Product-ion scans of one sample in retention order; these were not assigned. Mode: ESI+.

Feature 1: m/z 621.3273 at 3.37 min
strong (>30%): 84.042 86.095 102.053 120.079 129.103 142.121 143.119 159.090 169.140 185.088 187.107 199.111 212.102 213.090 213.124 215.139 229.114 229.155 263.140 299.170 341.217 373.175 559.977 560.656 602.294 603.286 618.356 618.818 619.303 619.364 621.320
medium (5-30%): 233.126 249.158 269.127 618.659 619.248

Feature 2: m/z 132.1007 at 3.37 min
strong (>30%): 86.093 132.102
medium (5-30%): 113.958
weak (<5%): 88.012 98.983 112.026

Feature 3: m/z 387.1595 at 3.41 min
strong (>30%): 180.102
medium (5-30%): 116.068 134.095 181.106 229.155 305.187
weak (<5%): 180.071 217.137 385.168 385.205

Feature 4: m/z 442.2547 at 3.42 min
strong (>30%): 116.068 215.139 228.123 327.192
medium (5-30%): 86.093 136.074 183.151 200.129 201.128 211.142 212.145 216.145 229.125 229.151 324.230 325.233 328.192 439.229 439.292 440.254 440.292 442.254
weak (<5%): 129.102 175.122 180.101

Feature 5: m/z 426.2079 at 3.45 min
strong (>30%): 180.102 305.186
medium (5-30%): 86.093 120.080 129.100 181.105 266.094 306.189 424.187
weak (<5%): 84.079 116.068 136.073 143.118 281.128 327.132 389.264

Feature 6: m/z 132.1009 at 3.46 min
strong (>30%): 86.094 132.100
medium (5-30%): 86.057 87.100 112.032 113.961 128.015

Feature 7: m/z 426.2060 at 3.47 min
strong (>30%): 180.102 305.185
medium (5-30%): 86.093 181.103 306.189 424.188 426.208
weak (<5%): 126.091

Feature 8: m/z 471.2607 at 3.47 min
strong (>30%): 86.095 116.069 120.078 129.101 159.091 201.124 471.260
medium (5-30%): 87.100 126.053 130.083 132.103 136.073 143.117 170.047 200.140 211.108 213.087 213.159 214.155 217.131 223.153 224.128 229.119 229.151 244.108 246.187 263.138 273.129 340.163 342.205 355.234 356.211 360.223 469.149 469.279 469.470

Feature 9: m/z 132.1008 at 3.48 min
strong (>30%): 86.095 132.100
weak (<5%): 112.027 112.988

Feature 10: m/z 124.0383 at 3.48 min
strong (>30%): 124.039
medium (5-30%): 84.959

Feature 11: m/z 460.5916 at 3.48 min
strong (>30%): 120.079 187.108 207.110
medium (5-30%): 84.079 86.097 116.070 121.084 129.066 129.101 132.081 147.113 158.092 159.112 162.091 180.105 197.123 215.138 221.131 229.155 235.113 236.108 244.166 245.180 260.141 263.139 276.112 293.680 344.148 362.179 406.219 440.279 453.714 458.237 458.248

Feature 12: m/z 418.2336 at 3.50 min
strong (>30%): 86.094 120.079 294.162 418.236
medium (5-30%): 115.053 116.071 131.067 132.081 147.106 149.100 154.050 159.109 169.098 170.057 173.129 182.068 187.079 189.140 193.096 205.101 211.070 215.143 229.154 235.105 258.158 260.137 286.159 293.146 303.133 321.174 386.197 401.229 402.207 416.231 416.274 416.704

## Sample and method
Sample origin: Mus musculus
Instrument: maXis
Study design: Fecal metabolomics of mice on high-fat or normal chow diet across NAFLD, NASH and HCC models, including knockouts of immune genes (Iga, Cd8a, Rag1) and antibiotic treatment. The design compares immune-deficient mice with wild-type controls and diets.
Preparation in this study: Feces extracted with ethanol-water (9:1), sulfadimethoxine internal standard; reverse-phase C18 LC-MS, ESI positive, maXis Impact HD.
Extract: ethanol-water (9:1)
Method: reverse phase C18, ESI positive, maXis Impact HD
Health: NASH, HCC, no IgA
Genotype: Iga knockout
Time: 11 months
Treatment: high-fat diet
Strain: C57Bl/6
Material: feces
Antibiotics: none
Project: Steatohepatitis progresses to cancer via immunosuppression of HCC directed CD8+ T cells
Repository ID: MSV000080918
